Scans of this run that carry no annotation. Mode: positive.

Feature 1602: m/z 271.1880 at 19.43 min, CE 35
135.0513 [103] | 146.9611 [113] | 155.0246 [56] | 201.9174 [58] | 207.1191 [64] | 211.1295 [86] | 211.9235 [78] | 223.9605 [122] | 225.0118 [366] | 227.0461 [107] | 228.8851 [874] | 229.9219 [535] | 230.8330 [818] | 239.2628 [79] | 242.1169 [57] | 247.0308 [150] | 248.9549 [85] | 250.9410 [141] | 251.9116 [233] | 253.0862 [1000] | 253.9695 [244] | 254.9702 [168]

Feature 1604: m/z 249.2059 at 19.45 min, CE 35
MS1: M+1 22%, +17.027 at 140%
101.1047 [60] | 115.0089 [335] | 116.0073 [32] | 117.0280 [154] | 173.0305 [1000] | 174.0302 [116] | 174.9660 [73] | 231.0807 [55]

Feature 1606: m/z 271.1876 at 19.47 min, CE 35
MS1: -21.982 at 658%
126.8530 [61] | 135.1046 [112] | 141.0316 [80] | 151.0712 [46] | 152.1293 [48] | 197.1295 [60] | 211.0171 [130] | 212.8803 [130] | 224.1806 [128] | 225.0457 [490] | 226.0510 [152] | 226.8556 [120] | 228.9139 [548] | 229.8583 [356] | 230.8020 [1000] | 239.0209 [68] | 247.0977 [104] | 248.7270 [157] | 251.8382 [124] | 252.9586 [838] | 254.1954 [234] | 255.1003 [184]

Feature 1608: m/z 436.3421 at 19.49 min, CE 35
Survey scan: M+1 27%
390.9897 [1000] | 392.0310 [224]

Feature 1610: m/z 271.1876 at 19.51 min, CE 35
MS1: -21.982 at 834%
127.1094 [53] | 135.0044 [159] | 141.1048 [42] | 202.9763 [74] | 211.1146 [90] | 217.1829 [42] | 223.8949 [53] | 225.2398 [332] | 226.0469 [57] | 227.0162 [75] | 228.9787 [426] | 229.8191 [273] | 230.9380 [1000] | 236.9578 [70] | 242.8888 [54] | 247.1227 [42] | 248.1571 [62] | 248.8332 [61] | 252.0668 [161] | 253.1028 [588] | 253.9809 [153] | 254.8874 [207]

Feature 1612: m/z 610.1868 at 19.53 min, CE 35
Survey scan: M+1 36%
221.1541 [47] | 266.9921 [211] | 268.1964 [50] | 281.1076 [50] | 282.1161 [35] | 284.9566 [35] | 355.0204 [1000] | 356.0646 [259] | 370.8751 [53]

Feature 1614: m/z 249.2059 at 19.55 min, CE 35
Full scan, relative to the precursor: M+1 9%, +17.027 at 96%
101.0917 [79] | 114.9987 [366] | 116.1065 [35] | 116.9773 [112] | 173.0016 [1000] | 174.0243 [113] | 174.9851 [79] | 205.0884 [31] | 230.9863 [58]

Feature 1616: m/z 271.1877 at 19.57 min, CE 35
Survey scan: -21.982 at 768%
85.0898 [124] | 127.0119 [102] | 135.0356 [154] | 188.9656 [54] | 201.1951 [86] | 206.7732 [69] | 210.9054 [154] | 224.1583 [63] | 224.9723 [589] | 227.1014 [82] | 229.1549 [556] | 229.9120 [259] | 230.8956 [1000] | 238.9829 [156] | 243.0759 [119] | 246.9201 [72] | 247.9162 [46] | 249.0762 [92] | 252.1780 [280] | 253.1875 [627] | 254.7316 [99] | 268.7222 [86]

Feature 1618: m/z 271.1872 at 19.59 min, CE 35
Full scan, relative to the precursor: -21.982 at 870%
113.0659 [92] | 127.0530 [119] | 134.9741 [136] | 147.1523 [58] | 162.9673 [81] | 196.2080 [58] | 211.2059 [71] | 212.0989 [54] | 224.9863 [453] | 226.1370 [123] | 226.9876 [159] | 227.8869 [148] | 228.9242 [867] | 229.8671 [395] | 230.9051 [1000] | 234.2349 [64] | 239.1203 [102] | 242.8193 [66] | 252.0812 [317] | 252.9992 [964] | 253.9188 [180] | 254.9188 [180]

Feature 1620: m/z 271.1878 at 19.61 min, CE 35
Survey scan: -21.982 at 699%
109.9758 [46] | 134.9132 [87] | 141.1276 [42] | 193.8107 [43] | 206.8450 [90] | 211.1219 [88] | 217.0541 [49] | 225.0960 [360] | 226.0998 [77] | 226.9916 [87] | 228.9362 [469] | 229.9998 [431] | 230.8873 [1000] | 235.1936 [70] | 239.1544 [44] | 244.1956 [47] | 247.1785 [43] | 248.7553 [65] | 251.0482 [52] | 253.0998 [625] | 254.0380 [202] | 255.0296 [123]

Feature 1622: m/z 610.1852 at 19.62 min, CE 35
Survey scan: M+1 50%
221.1350 [78] | 266.9874 [303] | 268.0135 [53] | 281.1810 [115] | 284.9086 [53] | 355.0182 [1000] | 356.0572 [310] | 370.8956 [62] | 414.7975 [32] | 562.8482 [31]

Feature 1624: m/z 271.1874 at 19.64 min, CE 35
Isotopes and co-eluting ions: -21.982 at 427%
127.1052 [68] | 147.1538 [57] | 155.1719 [48] | 171.0561 [45] | 211.1186 [57] | 224.0618 [125] | 225.1274 [276] | 226.1909 [116] | 227.1081 [93] | 228.9792 [508] | 229.8908 [322] | 230.9131 [1000] | 236.0743 [70] | 238.2071 [48] | 239.1268 [88] | 242.0287 [66] | 243.0264 [99] | 248.8372 [118] | 252.2574 [134] | 253.1927 [411] | 254.1994 [220] | 255.1676 [103]

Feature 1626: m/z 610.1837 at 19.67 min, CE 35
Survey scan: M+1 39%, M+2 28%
221.0221 [67] | 267.0515 [225] | 268.0706 [73] | 281.1232 [108] | 355.0259 [1000] | 356.1080 [258] | 370.8158 [39]

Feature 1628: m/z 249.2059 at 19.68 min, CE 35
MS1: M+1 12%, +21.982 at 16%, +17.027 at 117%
101.0544 [56] | 114.9852 [354] | 116.9806 [134] | 173.0021 [1000] | 174.0614 [115] | 175.0375 [79] | 231.0896 [51]

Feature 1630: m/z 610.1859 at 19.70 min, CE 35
221.0930 [38] | 267.0406 [233] | 268.1135 [42] | 281.0692 [149] | 355.0028 [1000] | 356.0072 [260] | 370.8074 [44] | 414.8768 [47]

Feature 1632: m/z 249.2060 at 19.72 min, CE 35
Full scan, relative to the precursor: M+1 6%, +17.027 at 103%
101.0991 [56] | 114.9935 [311] | 116.1040 [31] | 117.0732 [125] | 172.9753 [1000] | 174.0295 [116] | 174.9652 [64] | 230.9553 [53]

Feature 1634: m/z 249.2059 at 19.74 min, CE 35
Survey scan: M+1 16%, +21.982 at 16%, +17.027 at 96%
101.0310 [68] | 114.9821 [359] | 117.0192 [112] | 173.0138 [1000] | 174.0486 [108] | 174.9815 [71] | 230.8778 [83]

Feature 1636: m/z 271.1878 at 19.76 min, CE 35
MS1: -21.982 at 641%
135.1338 [70] | 155.1747 [53] | 192.9047 [53] | 200.7615 [42] | 203.1389 [46] | 211.0364 [114] | 215.1880 [100] | 224.7797 [321] | 225.9673 [86] | 228.9540 [489] | 229.9493 [236] | 230.8772 [1000] | 235.1660 [44] | 237.2790 [45] | 239.0789 [113] | 247.0313 [125] | 248.9206 [79] | 252.7952 [509] | 254.1861 [89] | 255.1655 [45] | 259.9347 [47] | 265.0211 [44]

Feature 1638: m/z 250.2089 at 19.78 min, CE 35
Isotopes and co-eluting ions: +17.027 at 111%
101.1035 [55] | 114.9769 [353] | 116.0335 [32] | 117.0399 [132] | 172.9329 [1000] | 174.0391 [130] | 174.9254 [83] | 231.0967 [59]

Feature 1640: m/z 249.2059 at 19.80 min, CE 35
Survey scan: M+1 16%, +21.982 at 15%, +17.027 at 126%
101.0548 [70] | 114.9473 [307] | 116.0252 [33] | 117.0196 [138] | 172.9736 [1000] | 174.0799 [150] | 175.1204 [68] | 231.0367 [40]

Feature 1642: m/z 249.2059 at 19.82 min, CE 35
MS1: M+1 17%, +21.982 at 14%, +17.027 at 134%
101.0027 [58] | 115.0255 [331] | 116.9795 [125] | 173.0213 [1000] | 174.0269 [140] | 174.9314 [73] | 230.9329 [49]

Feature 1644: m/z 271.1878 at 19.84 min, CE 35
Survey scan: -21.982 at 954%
85.0737 [36] | 127.0939 [35] | 135.0351 [152] | 141.1364 [91] | 145.1703 [96] | 148.0248 [67] | 189.1025 [78] | 207.0625 [31] | 211.2684 [56] | 211.9990 [39] | 223.7954 [67] | 225.0921 [442] | 225.9274 [47] | 227.1861 [224] | 228.9495 [446] | 229.8813 [569] | 230.9644 [877] | 239.1387 [83] | 252.8806 [1000] | 254.0337 [167] | 255.0211 [121]

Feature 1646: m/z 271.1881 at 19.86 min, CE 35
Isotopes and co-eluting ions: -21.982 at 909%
100.1076 [69] | 127.1011 [59] | 135.1181 [102] | 151.0884 [52] | 159.9986 [41] | 172.9582 [44] | 175.1393 [135] | 197.1696 [42] | 214.2274 [44] | 219.8834 [64] | 224.0576 [54] | 224.9186 [169] | 226.0452 [77] | 229.0164 [517] | 229.9582 [497] | 230.9140 [1000] | 235.1620 [163] | 238.9364 [89] | 252.2766 [251] | 253.2050 [931] | 254.1725 [201] | 255.2210 [148]

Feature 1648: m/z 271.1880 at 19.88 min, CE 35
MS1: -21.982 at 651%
127.1323 [238] | 135.1311 [81] | 136.0679 [66] | 147.1244 [75] | 197.2099 [76] | 198.2144 [80] | 199.1784 [101] | 211.0422 [90] | 215.0267 [84] | 224.0168 [125] | 225.1960 [388] | 227.1722 [68] | 228.9302 [754] | 229.9835 [557] | 230.8764 [1000] | 239.2614 [206] | 246.8589 [103] | 247.8046 [152] | 252.2635 [217] | 253.0542 [524] | 254.1309 [251] | 255.1137 [279]

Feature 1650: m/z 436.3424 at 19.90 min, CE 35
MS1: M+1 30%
390.9939 [1000] | 391.9961 [241]

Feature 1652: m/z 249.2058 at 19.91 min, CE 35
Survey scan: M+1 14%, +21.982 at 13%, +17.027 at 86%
101.0841 [56] | 114.9882 [319] | 116.9863 [101] | 172.9403 [1000] | 174.0094 [111] | 174.9287 [68] | 230.9250 [42]

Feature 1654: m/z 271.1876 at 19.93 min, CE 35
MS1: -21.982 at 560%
126.9885 [71] | 130.9900 [70] | 135.0438 [128] | 141.0677 [74] | 153.1755 [70] | 159.1113 [91] | 183.1304 [69] | 189.2124 [70] | 206.7894 [121] | 211.1049 [143] | 217.2154 [52] | 225.2241 [423] | 226.0693 [51] | 228.9690 [635] | 229.8749 [493] | 230.9065 [1000] | 235.1474 [146] | 239.1867 [132] | 247.8163 [158] | 248.9548 [62] | 254.2653 [114] | 254.9955 [127]

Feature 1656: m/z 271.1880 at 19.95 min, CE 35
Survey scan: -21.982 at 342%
126.9623 [85] | 135.0852 [221] | 150.9049 [61] | 154.9719 [60] | 184.0314 [89] | 189.1631 [72] | 207.1371 [83] | 211.0409 [113] | 217.1816 [83] | 223.8953 [239] | 225.0762 [353] | 226.0629 [134] | 228.9155 [763] | 229.8768 [633] | 230.8753 [1000] | 235.1364 [170] | 237.0674 [62] | 239.0058 [178] | 253.2250 [603] | 254.0625 [199] | 255.0802 [261] | 257.0656 [68]

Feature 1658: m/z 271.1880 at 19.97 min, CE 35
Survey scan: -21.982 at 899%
125.1211 [51] | 134.8728 [264] | 147.1681 [68] | 159.1369 [66] | 180.2214 [119] | 186.1471 [46] | 195.0975 [52] | 199.0901 [57] | 217.2097 [57] | 225.1504 [285] | 226.1342 [264] | 229.0096 [796] | 230.0141 [602] | 230.9735 [1000] | 235.2517 [64] | 243.8381 [66] | 248.8733 [218] | 250.9085 [58] | 253.2519 [595] | 254.2904 [245] | 254.9635 [99] | 263.1666 [120]

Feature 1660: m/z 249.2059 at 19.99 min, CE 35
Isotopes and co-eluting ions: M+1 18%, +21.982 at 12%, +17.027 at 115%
101.0418 [59] | 114.9756 [338] | 116.1255 [31] | 116.9932 [115] | 172.9465 [1000] | 174.0505 [103] | 174.9918 [76] | 204.9062 [30] | 230.9376 [51]

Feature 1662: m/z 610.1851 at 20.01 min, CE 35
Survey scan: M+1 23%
221.1586 [51] | 267.0744 [260] | 268.0743 [58] | 281.0271 [101] | 284.9235 [73] | 355.0262 [1000] | 356.1536 [338] | 370.9354 [74] | 414.9526 [48]

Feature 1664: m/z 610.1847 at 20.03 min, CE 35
221.0547 [47] | 266.9500 [297] | 268.1360 [41] | 281.0877 [98] | 282.2459 [35] | 285.0008 [44] | 298.7164 [40] | 355.0551 [1000] | 355.9759 [304] | 370.8589 [87] | 415.0111 [34]

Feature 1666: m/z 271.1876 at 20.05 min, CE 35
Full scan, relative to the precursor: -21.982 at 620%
135.0216 [137] | 147.0467 [66] | 155.0187 [74] | 160.9720 [47] | 211.0920 [57] | 216.9213 [99] | 223.8452 [132] | 225.0414 [388] | 226.1153 [92] | 228.9760 [425] | 229.8404 [443] | 230.8842 [1000] | 239.1846 [159] | 243.0201 [117] | 245.1442 [53] | 247.0383 [69] | 247.7940 [59] | 248.7493 [257] | 252.2560 [151] | 253.1576 [767] | 254.2401 [183] | 255.0775 [57]

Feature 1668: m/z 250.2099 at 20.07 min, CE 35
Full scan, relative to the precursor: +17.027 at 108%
100.9919 [60] | 114.9666 [359] | 117.0721 [110] | 172.9541 [1000] | 174.0464 [81] | 174.9699 [66] | 230.9741 [54]

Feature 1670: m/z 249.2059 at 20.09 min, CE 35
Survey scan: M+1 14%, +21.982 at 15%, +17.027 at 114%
101.0690 [57] | 114.9765 [348] | 117.0152 [141] | 172.9984 [1000] | 174.0408 [117] | 175.0536 [104] | 230.9839 [53]

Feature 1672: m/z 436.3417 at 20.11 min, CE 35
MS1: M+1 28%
390.9223 [1000] | 391.9273 [266]

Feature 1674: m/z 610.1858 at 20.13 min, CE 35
221.2183 [36] | 267.0037 [235] | 267.8875 [41] | 281.0911 [73] | 284.9440 [62] | 355.0479 [1000] | 356.0641 [288] | 370.9384 [73] | 576.6982 [31]

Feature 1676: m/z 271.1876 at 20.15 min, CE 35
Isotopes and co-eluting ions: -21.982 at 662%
126.9586 [55] | 135.1151 [163] | 159.1320 [55] | 211.0533 [98] | 213.0092 [62] | 224.2462 [75] | 225.0638 [410] | 226.0016 [86] | 228.9239 [449] | 229.9817 [354] | 230.9315 [1000] | 234.1602 [129] | 239.1129 [78] | 243.0232 [67] | 243.9955 [50] | 248.0078 [94] | 249.9898 [64] | 251.2498 [64] | 252.1542 [120] | 253.0536 [618] | 254.1560 [156] | 255.0362 [89]

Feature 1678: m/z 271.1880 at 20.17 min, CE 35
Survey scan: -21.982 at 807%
127.0136 [120] | 134.9407 [149] | 155.1995 [75] | 197.1025 [78] | 197.9518 [92] | 199.1275 [49] | 210.9497 [52] | 224.0561 [177] | 225.1371 [340] | 225.8653 [104] | 228.0275 [105] | 228.9959 [612] | 229.9647 [675] | 230.9545 [1000] | 239.2208 [87] | 244.0292 [66] | 247.7814 [70] | 248.7379 [114] | 252.3107 [180] | 253.1201 [969] | 254.1422 [97] | 269.0875 [69]

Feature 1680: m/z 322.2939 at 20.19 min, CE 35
130.0511 [43] | 148.9087 [77] | 191.2072 [59] | 197.1267 [33] | 249.2402 [88] | 266.2451 [45] | 268.2767 [1000] | 269.2858 [59] | 275.1050 [203] | 276.0387 [195] | 276.9752 [209] | 280.1323 [240] | 280.9776 [310] | 282.0621 [141] | 291.0743 [36] | 303.1422 [132] | 303.9491 [51] | 305.0301 [216]

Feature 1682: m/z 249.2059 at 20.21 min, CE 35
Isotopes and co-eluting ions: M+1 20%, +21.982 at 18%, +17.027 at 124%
101.0035 [56] | 115.0011 [333] | 117.0003 [114] | 173.0127 [1000] | 174.0616 [126] | 175.0201 [69] | 230.9573 [49]

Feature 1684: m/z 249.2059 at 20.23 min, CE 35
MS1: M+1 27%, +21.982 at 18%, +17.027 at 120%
101.0917 [48] | 115.0041 [280] | 117.1391 [121] | 173.0128 [1000] | 174.0177 [107] | 175.0054 [74] | 231.0297 [32]

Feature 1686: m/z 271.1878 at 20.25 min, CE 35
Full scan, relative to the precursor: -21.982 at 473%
134.9578 [102] | 147.0264 [155] | 186.9886 [42] | 212.1463 [42] | 215.1591 [39] | 223.9777 [46] | 225.1666 [384] | 225.9724 [110] | 227.0716 [91] | 228.0258 [92] | 229.0954 [570] | 229.9836 [425] | 230.8997 [796] | 235.0900 [63] | 239.3000 [124] | 246.2629 [44] | 246.8860 [75] | 252.2113 [226] | 253.0669 [1000] | 254.0303 [116] | 254.9431 [62] | 269.0698 [41]

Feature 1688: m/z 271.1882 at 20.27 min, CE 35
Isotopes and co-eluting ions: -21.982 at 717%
126.9034 [126] | 135.0257 [168] | 199.1457 [49] | 210.0500 [39] | 215.1216 [81] | 223.9460 [76] | 224.9460 [313] | 226.0042 [100] | 227.1770 [50] | 228.7996 [345] | 229.8253 [531] | 230.9115 [976] | 236.2545 [45] | 239.0653 [85] | 240.1719 [44] | 242.1646 [76] | 246.1957 [50] | 248.0933 [46] | 248.7279 [65] | 252.9154 [1000] | 253.9480 [191] | 254.9573 [89]

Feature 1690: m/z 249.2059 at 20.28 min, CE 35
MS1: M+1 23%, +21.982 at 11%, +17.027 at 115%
101.0766 [79] | 114.9620 [391] | 116.0678 [41] | 116.9604 [128] | 172.9608 [1000] | 174.0036 [130] | 175.0214 [68] | 205.1197 [31] | 231.0252 [45]

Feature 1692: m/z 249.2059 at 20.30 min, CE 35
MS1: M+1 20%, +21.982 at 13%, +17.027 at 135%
100.9540 [55] | 114.9620 [317] | 117.0327 [136] | 172.9686 [1000] | 173.9839 [104] | 174.9238 [78] | 231.0308 [63]

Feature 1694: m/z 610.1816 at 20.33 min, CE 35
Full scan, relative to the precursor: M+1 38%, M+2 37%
221.0793 [68] | 267.0664 [261] | 268.0161 [49] | 281.2281 [69] | 282.2768 [42] | 284.9289 [57] | 354.9825 [1000] | 356.0603 [281] | 371.0500 [57] | 563.8513 [32] | 576.9042 [31]

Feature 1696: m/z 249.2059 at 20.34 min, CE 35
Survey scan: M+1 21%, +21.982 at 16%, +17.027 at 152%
115.0261 [309] | 117.0197 [126] | 173.0017 [1000] | 174.0627 [100] | 174.9622 [65] | 230.9306 [54]

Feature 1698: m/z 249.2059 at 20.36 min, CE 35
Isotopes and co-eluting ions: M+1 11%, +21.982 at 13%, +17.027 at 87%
101.0617 [60] | 115.0220 [311] | 117.0384 [123] | 172.9895 [1000] | 174.0391 [104] | 175.0050 [62] | 230.9414 [63]

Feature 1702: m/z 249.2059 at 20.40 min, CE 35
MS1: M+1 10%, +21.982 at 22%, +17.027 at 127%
101.0133 [61] | 114.9561 [292] | 116.9879 [115] | 172.9984 [1000] | 174.0278 [103] | 174.9725 [69] | 231.0134 [54]

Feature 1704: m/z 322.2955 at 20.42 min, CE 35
149.0528 [46] | 227.0768 [86] | 268.2882 [1000] | 275.1678 [111] | 276.0879 [40] | 277.0129 [59] | 279.2549 [42] | 280.1571 [81] | 281.0173 [302] | 282.0562 [202] | 299.0187 [34] | 302.9122 [141] | 303.6905 [74] | 305.3315 [96]

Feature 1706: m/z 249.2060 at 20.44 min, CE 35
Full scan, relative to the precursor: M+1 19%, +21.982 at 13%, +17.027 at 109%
101.0703 [49] | 114.9375 [337] | 116.9816 [159] | 172.9412 [1000] | 173.9924 [117] | 174.9088 [71] | 231.0248 [42]

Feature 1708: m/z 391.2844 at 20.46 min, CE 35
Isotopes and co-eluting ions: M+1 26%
148.9935 [1000] | 149.9499 [63] | 166.9970 [198] | 260.7441 [104] | 278.9037 [279]

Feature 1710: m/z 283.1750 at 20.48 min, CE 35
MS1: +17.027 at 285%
89.0815 [38] | 132.9807 [90] | 177.0121 [52] | 239.0434 [1000]

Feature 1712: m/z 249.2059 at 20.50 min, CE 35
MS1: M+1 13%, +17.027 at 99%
101.0708 [61] | 114.9851 [363] | 116.9940 [137] | 172.9873 [1000] | 174.0606 [94] | 175.0400 [71] | 230.8333 [41]

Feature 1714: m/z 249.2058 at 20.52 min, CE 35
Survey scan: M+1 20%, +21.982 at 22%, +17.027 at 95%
100.9679 [65] | 114.9794 [343] | 117.0504 [122] | 173.0345 [1000] | 174.0643 [85] | 174.9364 [70] | 230.9753 [34]

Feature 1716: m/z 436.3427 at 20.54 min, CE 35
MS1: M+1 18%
390.9303 [1000] | 391.9794 [290]

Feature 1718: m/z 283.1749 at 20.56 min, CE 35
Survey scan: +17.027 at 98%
89.0963 [42] | 133.0364 [92] | 176.9995 [65] | 239.1387 [1000]

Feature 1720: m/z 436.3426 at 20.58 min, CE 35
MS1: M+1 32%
390.9634 [1000] | 391.9938 [255]

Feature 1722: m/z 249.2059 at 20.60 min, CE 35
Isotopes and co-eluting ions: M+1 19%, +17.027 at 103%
101.0089 [56] | 114.9972 [311] | 116.9920 [115] | 173.0407 [1000] | 174.0347 [122] | 174.9288 [68] | 205.0145 [40] | 230.9418 [46]

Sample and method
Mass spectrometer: LTQ-FT (Thermo Fisher Scientific)
This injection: blank or medium control
Study: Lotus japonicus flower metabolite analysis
